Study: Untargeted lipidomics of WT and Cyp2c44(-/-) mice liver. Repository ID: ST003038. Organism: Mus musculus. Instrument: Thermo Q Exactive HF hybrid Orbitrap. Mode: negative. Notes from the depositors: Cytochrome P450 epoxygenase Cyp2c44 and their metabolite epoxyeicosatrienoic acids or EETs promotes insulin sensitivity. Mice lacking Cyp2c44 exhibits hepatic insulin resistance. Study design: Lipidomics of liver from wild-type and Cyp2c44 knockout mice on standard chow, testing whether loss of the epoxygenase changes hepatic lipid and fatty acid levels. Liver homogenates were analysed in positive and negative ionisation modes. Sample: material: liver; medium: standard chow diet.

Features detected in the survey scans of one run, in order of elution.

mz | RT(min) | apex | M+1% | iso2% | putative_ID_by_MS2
866.5565 | 7.68 | 3.7e6 | 45 | - |
593.5156 | 7.68 | 3.0e6 | 43 | - |
793.5037 | 7.69 | 5.6e7 | 50 | 14 | PG 38:6, C44H75O10P [M-H]-
819.5187 | 7.69 | 4.0e7 | 54 | 16 | PG 40:7, C46H77O10P [M-H]-
743.4873 | 7.69 | 1.1e7 | 44 | - | PG 34:3, C40H73O10P [M-H]-
509.4578 | 7.69 | 7.2e6 | 36 | - | C32H61O4-
616.4616 | 7.69 | 7.0e6 | 35 | 7 |
896.5450 | 7.69 | 5.5e6 | 55 | 19 | PC 42:11, C50H78NO8P [M+HCOO]-
842.5563 | 7.69 | 3.9e6 | - | - |
383.3537 | 7.69 | 2.6e6 | 30 | - | C24H47O3-
929.5196 | 7.69 | 2.3e6 | - | - | PI 42:10, C51H79O13P [M-H]-
383.1902 | 7.69 | 2.0e6 | 25 | - |
602.4463 | 7.71 | 3.3e7 | 37 | - |
814.5036 | 7.71 | 6.5e6 | 52 | - |
560.4355 | 7.73 | 6.6e7 | 35 | 7 |
854.4988 | 7.73 | 3.1e7 | 56 | 18 |
572.4354 | 7.73 | 1.3e7 | 38 | 6 |
699.4328 | 7.73 | 1.3e7 | 43 | 12 |
683.4378 | 7.73 | 5.8e6 | 40 | 10 |
826.5617 | 7.73 | 3.9e6 | 52 | 16 |
880.5131 | 7.75 | 1.9e6 | 59 | - | PS 44:11, C50H76NO10P [M-H]-
604.4616 | 7.77 | 1.2e8 | 37 | 9 |
769.5036 | 7.77 | 1.2e7 | 47 | 13 |
778.5039 | 7.77 | 4.4e6 | 48 | - |
870.5385 | 7.77 | 3.6e6 | 30 | - |
586.4516 | 7.77 | 2.5e6 | 34 | - |
862.5829 | 7.78 | 3.9e6 | 53 | 14 |
804.5199 | 7.78 | 2.9e6 | 50 | - |
633.4373 | 7.78 | 2.4e6 | 42 | - |
536.3885 | 7.78 | 1.8e6 | 34 | - |
840.5184 | 7.78 | 1.8e6 | - | - |
681.4225 | 7.78 | 1.7e6 | 41 | - |
872.5460 | 7.80 | 1.2e7 | 55 | 17 |
808.4937 | 7.80 | 6.0e6 | 54 | 15 | PE 42:11, C47H72NO8P [M-H]-
901.5458 | 7.80 | 2.7e6 | 54 | 18 |
905.5197 | 7.80 | 2.5e6 | 54 | - | PI 40:8, C49H79O13P [M-H]-
830.4987 | 7.84 | 2.0e7 | 53 | 16 | PS 40:8, C46H74NO10P [M-H]-
922.5615 | 7.84 | 1.6e7 | 59 | 20 | PC 44:12, C52H80NO8P [M+HCOO]-
311.2237 | 7.84 | 2.1e6 | 19 | - | C18H31O4-
817.5040 | 7.84 | 1.9e6 | 67 | - |
819.5197 | 7.86 | 4.8e7 | 51 | 15 | PG 40:7, C46H77O10P [M-H]-
823.5336 | 7.86 | 3.8e6 | - | - |
643.4364 | 7.86 | 2.5e6 | 44 | - |
842.5566 | 7.86 | 2.2e6 | 51 | - | C44H80NO9P [M+HCOO]-
617.4208 | 7.88 | 2.3e6 | 35 | - |
618.4771 | 7.90 | 3.7e7 | 39 | 9 |
784.4936 | 7.90 | 1.7e7 | 52 | 14 | PE 40:9, C45H72NO8P [M-H]-
574.4512 | 7.91 | 5.5e7 | 37 | 7 |
881.5195 | 7.91 | 6.8e6 | 53 | - | PI 38:6, C47H79O13P [M-H]-
565.5206 | 7.91 | 3.1e6 | 37 | 8 |
898.5614 | 7.93 | 2.7e7 | 55 | 18 | PC 42:10, C50H80NO8P [M+HCOO]-
834.5092 | 7.93 | 1.4e7 | 53 | 16 | PE 44:12, C49H74NO8P [M-H]-
855.5035 | 7.93 | 1.1e7 | 53 | 29 |
806.4988 | 7.93 | 5.4e6 | 50 | - |
798.5305 | 7.93 | 5.3e6 | 49 | 14 |
507.4785 | 7.95 | 8.0e6 | 36 | 6 |
795.5198 | 7.95 | 6.7e6 | 50 | 14 | PG 38:5, C44H77O10P [M-H]-
734.4775 | 7.95 | 5.9e6 | 46 | - | PE 36:6, C41H70NO8P [M-H]-
924.5768 | 7.95 | 2.2e6 | 56 | - | PC 44:11, C52H82NO8P [M+HCOO]-
824.5458 | 7.97 | 3.8e7 | 49 | 14 | PC 36:5, C44H78NO8P [M+HCOO]-
822.5323 | 7.97 | 1.4e7 | 46 | - |
780.4830 | 7.97 | 3.2e6 | 46 | 14 | PS 36:5, C42H72NO10P [M-H]-
848.5457 | 7.99 | 6.4e7 | 52 | 16 | PC 38:7, C46H78NO8P [M+HCOO]-
537.4894 | 7.99 | 3.3e6 | 39 | 8 | C34H65O4-
743.4886 | 7.99 | 1.8e6 | 50 | - | PG 34:3, C40H73O10P [M-H]-
816.5197 | 8.03 | 2.5e7 | 52 | 15 |
769.5034 | 8.03 | 9.9e6 | 47 | - | PG 36:4, C42H75O10P [M-H]-
771.5186 | 8.03 | 6.9e6 | 43 | 12 |
874.5615 | 8.05 | 1.1e8 | 54 | 17 |
810.5089 | 8.05 | 1.3e7 | 54 | 17 |
842.5349 | 8.05 | 7.5e6 | 55 | 14 |
881.5188 | 8.07 | 2.9e7 | 54 | - | PI 38:6, C47H79O13P [M-H]-
734.4774 | 8.07 | 2.1e6 | 51 | - |
521.4941 | 8.07 | 1.7e6 | 37 | - |
760.4934 | 8.08 | 8.4e7 | 49 | 13 | PE 38:7, C43H72NO8P [M-H]-
736.4933 | 8.08 | 5.5e6 | 49 | 13 | PE 36:5, C41H72NO8P [M-H]-
798.5311 | 8.08 | 5.2e6 | 48 | - | PC 34:4, C42H76NO8P [M+HCOO]-
907.5347 | 8.08 | 4.5e6 | 54 | - | PI 40:7, C49H81O13P [M-H]-
588.4667 | 8.10 | 1.9e7 | 37 | 7 |
790.5037 | 8.10 | 7.1e6 | 50 | - |
900.5766 | 8.10 | 4.4e6 | 49 | 15 |
806.4988 | 8.12 | 9.2e7 | 50 | 14 | PS 38:6, C44H74NO10P [M-H]-
832.5140 | 8.12 | 1.2e7 | 52 | 14 |
804.5200 | 8.12 | 2.2e6 | 50 | - |
786.5094 | 8.14 | 7.3e7 | 51 | 14 | PE 40:8, C45H74NO8P [M-H]-
850.5610 | 8.14 | 7.3e7 | 52 | 15 | PC 38:6, C46H80NO8P [M+HCOO]-
836.5456 | 8.14 | 1.1e7 | 52 | 15 | PC 37:6, C45H78NO8P [M+HCOO]-
792.5191 | 8.14 | 8.2e6 | - | - |
818.5340 | 8.14 | 7.2e6 | 51 | - |
632.4929 | 8.14 | 6.6e6 | 39 | 10 |
820.5127 | 8.14 | 6.5e6 | - | - |
862.5608 | 8.14 | 4.9e6 | 51 | 15 | PC 39:7, C47H80NO8P [M+HCOO]-
719.5353 | 8.14 | 2.0e6 | 40 | - | SM 32:1;O2, C37H75N2O6P [M+HCOO]-
774.5306 | 8.16 | 9.1e6 | 46 | 12 | PC 32:2, C40H76NO8P [M+HCOO]-
745.5510 | 8.16 | 4.4e6 | 42 | 12 | SM 34:2;O2, C39H77N2O6P [M+HCOO]-
846.5293 | 8.16 | 2.1e6 | 50 | - | C45H78NNaO10P-
800.5462 | 8.18 | 4.2e7 | 48 | 13 |
857.5191 | 8.20 | 1.1e8 | 49 | 15 |
824.5462 | 8.20 | 6.4e7 | 51 | - |
883.5342 | 8.20 | 5.1e7 | 53 | 16 | PI 38:5, C47H81O13P [M-H]-
736.4931 | 8.22 | 1.5e7 | 49 | 12 | PE 36:5, C41H72NO8P [M-H]-
768.5188 | 8.22 | 2.7e6 | 38 | - |
826.5609 | 8.24 | 8.9e7 | 49 | 14 |
295.2284 | 8.24 | 2.5e6 | 20 | - | C18H31O3-
782.4989 | 8.25 | 9.2e6 | 46 | 14 | PS 36:4, C42H74NO10P [M-H]-
838.5613 | 8.25 | 5.3e6 | 55 | 20 |
808.5144 | 8.25 | 4.7e6 | 47 | 14 | PS 38:5, C44H76NO10P [M-H]-
748.4929 | 8.25 | 3.6e6 | 42 | 11 | PE 37:6, C42H72NO8P [M-H]-
607.5673 | 8.25 | 1.9e6 | 40 | - |
774.5063 | 8.25 | 1.9e6 | 51 | 20 | PE 39:7, C44H74NO8P [M-H]-
876.5759 | 8.27 | 2.2e7 | 55 | - | PC 40:7, C48H82NO8P [M+HCOO]-
833.5206 | 8.29 | 2.8e6 | 53 | 16 |
850.5616 | 8.33 | 1.4e8 | 53 | - | PC 38:6, C46H80NO8P [M+HCOO]-
745.5037 | 8.33 | 3.0e6 | 44 | 38 | PG 34:2, C40H75O10P [M-H]-
738.5081 | 8.35 | 1.1e7 | 43 | 11 |
736.4933 | 8.35 | 9.8e6 | 45 | - | PE 36:5, C41H72NO8P [M-H]-
844.5514 | 8.35 | 7.3e6 | 52 | 16 |
814.5624 | 8.35 | 4.0e6 | 49 | 35 | PC 35:3, C43H80NO8P [M+HCOO]-
712.4929 | 8.35 | 2.4e6 | 43 | 10 | PE 34:3, C39H72NO8P [M-H]-
733.5513 | 8.35 | 2.0e6 | 45 | 10 | SM 33:1;O2, C38H77N2O6P [M+HCOO]-
859.5338 | 8.37 | 7.7e6 | 50 | 14 | PI 36:3, C45H81O13P [M-H]-
808.5150 | 8.37 | 5.2e6 | 48 | 14 | PS 38:5, C44H76NO10P [M-H]-
790.5403 | 8.37 | 5.0e6 | 47 | 14 | C45H77NO8P-
864.5759 | 8.37 | 4.9e6 | - | - | PC 39:6, C47H82NO8P [M+HCOO]-
878.5848 | 8.37 | 4.7e6 | 44 | 14 |
885.5477 | 8.37 | 2.5e6 | 51 | 17 |
826.5618 | 8.41 | 1.3e8 | 51 | - |
1544.0710 | 8.43 | 3.1e6 | 98 | 70 |
871.5340 | 8.43 | 2.0e6 | 55 | 18 | PI 37:4, C46H81O13P [M-H]-
762.5089 | 8.44 | 7.9e7 | 48 | - |
788.5246 | 8.44 | 2.7e7 | 50 | - | PE 40:7, C45H76NO8P [M-H]-
776.5457 | 8.44 | 1.0e7 | 46 | 12 |
834.5655 | 8.44 | 3.3e6 | 49 | 17 |
820.5506 | 8.44 | 3.2e6 | - | - |
865.5794 | 8.44 | 2.4e6 | - | - |
909.5502 | 8.46 | 7.6e6 | 54 | - | PI 40:6, C49H83O13P [M-H]-
802.5611 | 8.48 | 8.8e7 | 48 | 13 | PC 34:2, C42H80NO8P [M+HCOO]-
1520.0709 | 8.48 | 4.1e6 | 95 | 48 |
1560.1228 | 8.48 | 3.4e6 | 93 | 49 |
747.5664 | 8.48 | 3.3e6 | 45 | 12 |
834.5294 | 8.50 | 1.4e7 | 49 | - | PS 40:6, C46H78NO10P [M-H]-
885.5505 | 8.54 | 1.1e8 | 52 | - |
852.5766 | 8.54 | 2.5e6 | 50 | - |
764.5234 | 8.56 | 4.3e7 | 46 | - |
828.5768 | 8.56 | 2.3e7 | 50 | 15 |
840.5761 | 8.56 | 2.6e6 | 55 | - |
738.5090 | 8.58 | 4.5e7 | 46 | - |
836.5408 | 8.58 | 2.5e6 | 47 | 14 |
878.5929 | 8.60 | 5.0e7 | 53 | - | C48H84NO8P [M+HCOO]-
810.5298 | 8.60 | 4.0e7 | 50 | 15 |
861.5509 | 8.60 | 2.5e7 | 50 | 16 | PI 36:2, C45H83O13P [M-H]-
773.5336 | 8.60 | 1.2e7 | 42 | 12 | PG 36:2, C42H79O10P [M-H]-
772.5291 | 8.60 | 8.2e6 | - | - |
776.5231 | 8.60 | 7.4e6 | 50 | 15 | PE 39:6, C44H76NO8P [M-H]-
746.5135 | 8.62 | 2.9e7 | 51 | - |
911.5654 | 8.62 | 4.6e6 | 55 | 20 | PI 40:5, C49H85O13P [M-H]-
848.5452 | 8.62 | 3.5e6 | 57 | 19 | PS 41:6, C47H80NO10P [M-H]-
887.5656 | 8.63 | 9.7e7 | 52 | 16 |
714.5084 | 8.63 | 9.2e7 | 44 | 11 |
740.5238 | 8.63 | 4.7e7 | 47 | 12 |
786.5297 | 8.63 | 1.5e7 | 48 | - | PS 36:2, C42H78NO10P [M-H]-
761.5356 | 8.63 | 2.1e6 | - | - | PG 35:1, C41H79O10P [M-H]-
1548.1016 | 8.63 | 2.1e6 | 89 | - |
899.5654 | 8.65 | 1.3e7 | 52 | 17 | PI 39:4, C48H85O13P [M-H]-
880.6027 | 8.65 | 1.2e7 | 50 | 13 |
766.5360 | 8.65 | 1.1e7 | 42 | 12 |
854.5926 | 8.67 | 9.4e7 | 53 | 15 | PC 38:4, C46H84NO8P [M+HCOO]-
748.5271 | 8.67 | 7.2e6 | 49 | - | C43H76NO7P [M-H]-
752.5244 | 8.67 | 4.2e6 | 45 | 12 | PE 37:4, C42H76NO8P [M-H]-
722.5136 | 8.69 | 7.2e6 | 44 | - |
816.5550 | 8.69 | 2.9e6 | 56 | - | PE 42:7, C47H80NO8P [M-H]-
804.5766 | 8.71 | 7.8e7 | 48 | 13 |
1564.1541 | 8.71 | 2.6e6 | 104 | 55 |
778.5624 | 8.73 | 1.2e7 | 46 | 12 |
1550.1179 | 8.73 | 3.2e6 | 98 | - |
790.5405 | 8.75 | 7.4e7 | 50 | 19 |
830.5924 | 8.77 | 7.2e7 | 51 | 14 | PC 36:2, C44H84NO8P [M+HCOO]-
1576.1334 | 8.77 | 2.6e6 | 95 | 61 |
913.5820 | 8.77 | 2.4e6 | 54 | - | PI 40:4, C49H87O13P [M-H]-
582.5102 | 8.79 | 1.3e7 | 39 | 9 | C35H68NO5-
775.5969 | 8.79 | 6.1e6 | 47 | - | SM 36:1;O2, C41H83N2O6P [M+HCOO]-
1552.1321 | 8.79 | 3.3e6 | 99 | 49 |
766.5404 | 8.81 | 1.5e8 | 48 | - |
856.6079 | 8.81 | 1.5e7 | 53 | - | PC 38:3, C46H86NO8P [M+HCOO]-
1534.0868 | 8.81 | 7.3e6 | 90 | 48 |
788.5448 | 8.83 | 1.0e7 | 47 | - |
868.6081 | 8.83 | 1.8e6 | 52 | - | PC 39:4, C47H86NO8P [M+HCOO]-
774.5444 | 8.84 | 1.7e7 | 53 | - |
716.5245 | 8.84 | 1.5e7 | 44 | 11 | PE 34:1, C39H76NO8P [M-H]-
804.5537 | 8.84 | 4.6e6 | 50 | 17 | PE 41:6, C46H80NO8P [M-H]-
1185.7362 | 8.84 | 4.1e6 | 68 | 27 |
818.5946 | 8.84 | 3.8e6 | 51 | - |
1510.0871 | 8.84 | 3.8e6 | 93 | 59 |
906.6241 | 8.84 | 1.9e6 | 55 | - | PC 42:6, C50H88NO8P [M+HCOO]-
742.5408 | 8.86 | 1.1e8 | 46 | 12 |
1486.0862 | 8.86 | 3.3e6 | 92 | - |
776.5598 | 8.88 | 1.5e7 | 51 | - |
844.6088 | 8.88 | 7.5e6 | 48 | 15 | PC 37:2, C45H86NO8P [M+HCOO]-
790.5980 | 8.88 | 5.1e6 | 52 | - |
633.6192 | 8.88 | 2.6e6 | 46 | 14 |
768.5547 | 8.90 | 5.0e7 | 48 | - | PE 38:3, C43H80NO8P [M-H]-
750.5454 | 8.90 | 4.6e7 | 49 | 19 |
780.5550 | 8.90 | 1.6e7 | 49 | - |
764.5833 | 8.90 | 4.9e6 | 48 | - |
584.5261 | 8.90 | 3.8e6 | 38 | 7 |
789.6133 | 8.90 | 3.4e6 | - | - |
818.5714 | 8.92 | 2.0e7 | 52 | 30 | PE 42:6, C47H82NO8P [M-H]-
882.6238 | 8.92 | 8.8e6 | 55 | - | PC 40:4, C48H88NO8P [M+HCOO]-
730.5401 | 8.92 | 3.9e6 | 47 | 13 | PE 35:1, C40H78NO8P [M-H]-
596.5261 | 8.92 | 3.7e6 | 39 | - | C36H70NO5-
832.6084 | 8.94 | 8.7e7 | 51 | 15 |
700.5291 | 8.94 | 2.7e7 | 43 | 17 | C39H76NO7P [M-H]-
756.5558 | 8.94 | 1.1e7 | 46 | 12 | PE 37:2, C42H80NO8P [M-H]-
726.5452 | 8.96 | 2.8e7 | 44 | 26 | C41H77NO7P-
806.5931 | 8.96 | 2.0e7 | 46 | 14 |
674.5134 | 8.96 | 2.3e6 | 41 | - | C37H74NO7P [M-H]-
794.5718 | 8.98 | 4.5e7 | 51 | 17 |
855.6605 | 8.98 | 2.2e7 | 56 | 16 | SM 42:3;O2, C47H91N2O6P [M+HCOO]-
858.6236 | 8.98 | 1.9e7 | 52 | 16 | PC 38:2, C46H88NO8P [M+HCOO]-
663.5210 | 8.98 | 5.7e6 | 45 | 12 |
842.5921 | 8.98 | 3.5e6 | 51 | - | PS 40:2, C46H86NO10P [M-H]-
782.5671 | 8.98 | 3.3e6 | 49 | - |
637.5052 | 8.98 | 3.1e6 | 40 | 9 |
764.5606 | 8.98 | 1.9e6 | 49 | 16 |
829.6449 | 8.99 | 2.8e7 | 53 | 14 | SM 40:2;O2, C45H89N2O6P [M+HCOO]-
816.5772 | 8.99 | 4.5e6 | 50 | - | PS 38:1, C44H84NO10P [M-H]-
828.5929 | 8.99 | 4.4e6 | 57 | - |
1187.7517 | 8.99 | 3.0e6 | 74 | - |
744.5561 | 9.01 | 5.4e7 | 46 | 12 |
803.6287 | 9.01 | 4.0e7 | 50 | 14 | SM 38:1;O2, C43H87N2O6P [M+HCOO]-
662.5731 | 9.01 | 8.3e6 | 46 | 10 | C41H76NO5-
884.6373 | 9.01 | 2.4e6 | 52 | - | PC 40:3, C48H90NO8P [M+HCOO]-
906.6350 | 9.01 | 2.1e6 | 50 | - | C48H92NO12S-
816.6208 | 9.01 | 1.9e6 | 51 | - |
770.5716 | 9.03 | 2.6e7 | 48 | 12 |
802.5768 | 9.03 | 1.2e7 | 55 | - |
718.5401 | 9.03 | 5.5e6 | 45 | 11 | PE 34:0, C39H78NO8P [M-H]-
688.5889 | 9.03 | 5.0e6 | 49 | 13 |
890.6405 | 9.03 | 4.1e6 | 56 | 25 | C48H92NO11S-
1103.7328 | 9.03 | 2.0e6 | 80 | 30 |
610.5417 | 9.05 | 7.3e7 | 43 | 9 | C37H72NO5-
778.5769 | 9.05 | 1.3e7 | 51 | - | C45H82NO7P [M-H]-
636.5573 | 9.05 | 1.1e7 | 42 | 10 | C39H74NO5-
846.6239 | 9.05 | 4.8e6 | 53 | 14 | PC 37:1, C45H88NO8P [M+HCOO]-
800.6274 | 9.05 | 2.7e6 | 51 | - |
745.7084 | 9.05 | 1.8e6 | 54 | - |
804.5912 | 9.07 | 7.7e6 | 52 | - |
875.6871 | 9.07 | 3.6e6 | 53 | 17 |
843.6610 | 9.08 | 3.9e7 | 53 | 16 | SM 41:2;O2, C46H91N2O6P [M+HCOO]-
705.6773 | 9.08 | 5.4e6 | 51 | 13 | C46H89O4-
849.6708 | 9.08 | 3.1e6 | 52 | 15 |
817.6458 | 9.10 | 4.7e7 | 51 | 14 | SM 39:1;O2, C44H89N2O6P [M+HCOO]-
792.6150 | 9.10 | 3.5e6 | 47 | 12 |
758.5718 | 9.10 | 2.9e6 | 47 | 13 | PE 37:1, C42H82NO8P [M-H]-
675.6662 | 9.12 | 1.2e7 | 49 | 15 |
650.5732 | 9.12 | 1.1e7 | 45 | 10 | C40H76NO5-
676.5891 | 9.12 | 8.7e6 | 48 | - | C42H78NO5-
612.5575 | 9.12 | 7.9e6 | 40 | 9 |
1024.7388 | 9.12 | 5.3e6 | 72 | - | C61H103NO9P-
689.5365 | 9.12 | 5.2e6 | 47 | 19 |
886.6557 | 9.12 | 2.1e6 | 55 | - |
728.5609 | 9.13 | 4.8e7 | 46 | 14 | C41H80NO7P [M-H]-
860.6396 | 9.13 | 1.2e7 | 52 | 16 | PC 38:1, C46H90NO8P [M+HCOO]-
624.5575 | 9.13 | 1.1e7 | 44 | 9 | C38H74NO5-
780.5910 | 9.13 | 7.2e6 | 46 | 18 |
719.6934 | 9.13 | 2.3e6 | 55 | - | C47H91O4-
665.5366 | 9.15 | 9.6e6 | 45 | 10 |
639.5208 | 9.15 | 5.6e6 | 40 | 10 |
702.5451 | 9.15 | 5.3e6 | 47 | 28 | C39H77NO7P-
754.5766 | 9.15 | 4.4e6 | 41 | - |
834.6250 | 9.15 | 2.6e6 | 46 | 16 |
857.6764 | 9.17 | 1.2e8 | 54 | 16 | SM 42:2;O2, C47H93N2O6P [M+HCOO]-
798.6040 | 9.17 | 3.6e6 | 53 | 16 | PE 40:2, C45H86NO8P [M-H]-
772.5877 | 9.19 | 1.0e7 | 49 | 13 | PE 38:1, C43H84NO8P [M-H]-
831.6616 | 9.23 | 1.3e8 | 50 | 15 |
690.6042 | 9.23 | 3.8e7 | 48 | 12 | C43H80NO5-
854.6730 | 9.23 | 4.5e6 | 54 | 15 | C49H92NO10-
664.5886 | 9.24 | 5.6e7 | 46 | 11 | C41H78NO5-
828.6595 | 9.24 | 1.0e7 | 51 | 14 |
1026.7541 | 9.24 | 3.1e6 | 66 | - |
1000.7390 | 9.24 | 2.3e6 | 61 | - |
769.6245 | 9.24 | 1.9e6 | 48 | - |
638.5729 | 9.26 | 2.8e7 | 43 | - |
877.7023 | 9.26 | 3.3e6 | 55 | - |
871.6916 | 9.26 | 3.2e6 | - | - | SM 43:2;O2, C48H95N2O6P [M+HCOO]-
747.7247 | 9.26 | 2.6e6 | 53 | 18 | C49H95O4-
1052.7700 | 9.26 | 2.1e6 | 65 | - |
845.6769 | 9.30 | 1.0e8 | 54 | 16 |
717.7136 | 9.30 | 5.9e6 | 50 | 16 |
710.6312 | 9.32 | 5.1e6 | 48 | 11 |
888.6708 | 9.32 | 2.0e6 | 55 | - | PC 40:1, C48H94NO8P [M+HCOO]-
678.6046 | 9.34 | 7.3e7 | 47 | 12 | C42H80NO5-
652.5891 | 9.34 | 6.4e7 | 44 | 11 |
684.6149 | 9.34 | 6.2e6 | 44 | 10 | C41H82NO6-
640.5893 | 9.34 | 5.2e6 | 44 | 10 | C39H78NO5-
842.6751 | 9.34 | 4.5e6 | 51 | 14 | C48H92NO10-
872.6392 | 9.34 | 3.8e6 | 54 | 18 | PS 42:1, C48H92NO10P [M-H]-
1028.7703 | 9.34 | 2.6e6 | 65 | - |
731.7291 | 9.34 | 2.2e6 | 52 | - |
859.6925 | 9.38 | 1.2e8 | 54 | 16 |
872.6835 | 9.38 | 6.5e6 | 52 | 17 | C49H94NO11-
692.6201 | 9.42 | 2.9e8 | 47 | 12 |
856.6900 | 9.42 | 1.2e7 | 54 | 17 | C49H94NO10-
1340.2427 | 9.42 | 4.0e6 | 97 | 44 |
682.5924 | 9.42 | 2.8e6 | 53 | 33 |
666.6050 | 9.43 | 2.6e8 | 46 | 11 | C41H80NO5-
1314.2274 | 9.43 | 4.1e6 | 95 | 42 |
789.7713 | 9.43 | 3.4e6 | 56 | 18 |
656.5767 | 9.43 | 2.0e6 | 46 | 41 |
620.5955 | 9.43 | 1.8e6 | 42 | - |
873.7084 | 9.46 | 7.0e6 | 63 | 22 |
1445.9517 | 9.46 | 6.3e6 | 90 | - |
1495.9673 | 9.47 | 1.3e7 | 90 | 53 |
695.6383 | 9.47 | 6.7e6 | 24 | 4 |
759.7608 | 9.47 | 5.4e6 | 59 | 20 |
916.7026 | 9.47 | 2.2e6 | 58 | - | PC 42:1, C50H98NO8P [M+HCOO]-
706.6358 | 9.49 | 5.3e6 | 49 | 12 | C44H84NO5-
1471.9661 | 9.49 | 5.2e6 | 89 | - |
712.6463 | 9.49 | 4.0e6 | 46 | - | C43H86NO6-
680.6202 | 9.51 | 9.5e7 | 48 | 12 | C42H82NO5-
1421.9526 | 9.51 | 1.4e7 | 88 | 40 |
1395.9350 | 9.51 | 1.7e6 | 85 | 34 |
1447.9671 | 9.53 | 5.2e7 | 89 | - |
723.4794 | 9.55 | 2.4e6 | 97 | - |
1473.9806 | 9.59 | 7.8e6 | 91 | - |
1499.9905 | 9.59 | 1.8e6 | 64 | - |
694.6362 | 9.61 | 1.5e8 | 48 | 12 | C43H84NO5-
801.8078 | 9.61 | 4.8e6 | 58 | 20 |
1423.9682 | 9.63 | 6.6e6 | 89 | - |
1449.9820 | 9.65 | 4.2e7 | 90 | 43 |
1475.9949 | 9.65 | 8.2e6 | 92 | - |
708.6514 | 9.65 | 5.5e6 | 50 | 14 | C44H86NO5-
724.4870 | 9.65 | 2.4e6 | 88 | - |
1453.0009 | 9.75 | 1.4e7 | 47 | 17 |
1478.0075 | 9.75 | 4.6e6 | 88 | 45 |
1425.9844 | 9.75 | 4.3e6 | 89 | 43 |
843.8549 | 9.75 | 1.9e6 | 61 | 22 |
248.9610 | 12.21 | 2.6e6 | 5 | - |
316.9489 | 12.21 | 2.5e6 | 6 | - |
